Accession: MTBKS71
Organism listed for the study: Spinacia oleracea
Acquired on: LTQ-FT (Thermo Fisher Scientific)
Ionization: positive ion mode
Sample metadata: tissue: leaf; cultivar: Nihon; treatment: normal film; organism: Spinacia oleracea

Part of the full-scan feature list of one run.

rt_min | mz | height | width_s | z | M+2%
13.83 | 626.829 | 1.1e4 | 19 | - | -
13.83 | 447.792 | 8.3e3 | 13 | - | -
13.87 | 548.977 | 1.4e4 | 17 | - | -
13.87 | 691.076 | 1.4e4 | 32 | - | -
13.87 | 548.852 | 1.3e4 | 17 | - | -
13.87 | 236.184 | 8.7e3 | 11 | - | -
13.90 | 559.738 | 7.8e3 | 17 | 2 | -
13.90 | 921.425 | 7.5e3 | 27 | - | -
13.96 | 627.545 | 1.1e4 | 11 | - | -
13.96 | 548.601 | 8.1e3 | 13 | - | -
13.96 | 877.759 | 8.0e3 | 17 | - | -
13.99 | 627.259 | 2.8e4 | 17 | - | -
13.99 | 627.402 | 2.1e4 | 17 | - | -
13.99 | 350.117 | 1.8e4 | 35 | 1 | -
13.99 | 430.192 | 1.7e4 | 10 | - | -
13.99 | 731.133 | 1.5e4 | 17 | 1 | -
13.99 | 549.102 | 1.5e4 | 15 | - | -
13.99 | 552.879 | 9.8e3 | 13 | - | -
13.99 | 451.122 | 9.7e3 | 8 | - | -
13.99 | 541.281 | 8.6e3 | 23 | 3 | -
13.99 | 1382.155 | 8.5e3 | 15 | - | -
14.02 | 548.726 | 1.9e4 | 10 | - | -
14.02 | 447.992 | 1.5e4 | 15 | - | -
14.02 | 1140.659 | 1.1e4 | 225 | - | -
14.06 | 691.104 | 1.6e4 | 8 | - | -
14.06 | 614.317 | 1.5e4 | 15 | - | -
14.06 | 789.828 | 1.2e4 | 15 | - | -
14.06 | 425.300 | 1.0e4 | 13 | - | -
14.06 | 460.742 | 9.0e3 | 10 | - | -
14.06 | 502.627 | 8.5e3 | 13 | - | -
14.06 | 394.923 | 8.5e3 | 15 | - | -
14.06 | 921.462 | 8.2e3 | 19 | - | -
14.06 | 1105.743 | 8.1e3 | 12 | - | -
14.09 | 285.083 | 2.0e4 | 8 | - | -
14.09 | 552.887 | 1.2e4 | 12 | - | -
14.09 | 478.138 | 1.1e4 | 8 | - | -
14.12 | 394.917 | 8.7e3 | 15 | - | -
14.15 | 614.302 | 1.5e4 | 25 | - | -
14.15 | 552.872 | 1.3e4 | 19 | - | -
14.15 | 789.810 | 1.3e4 | 15 | - | -
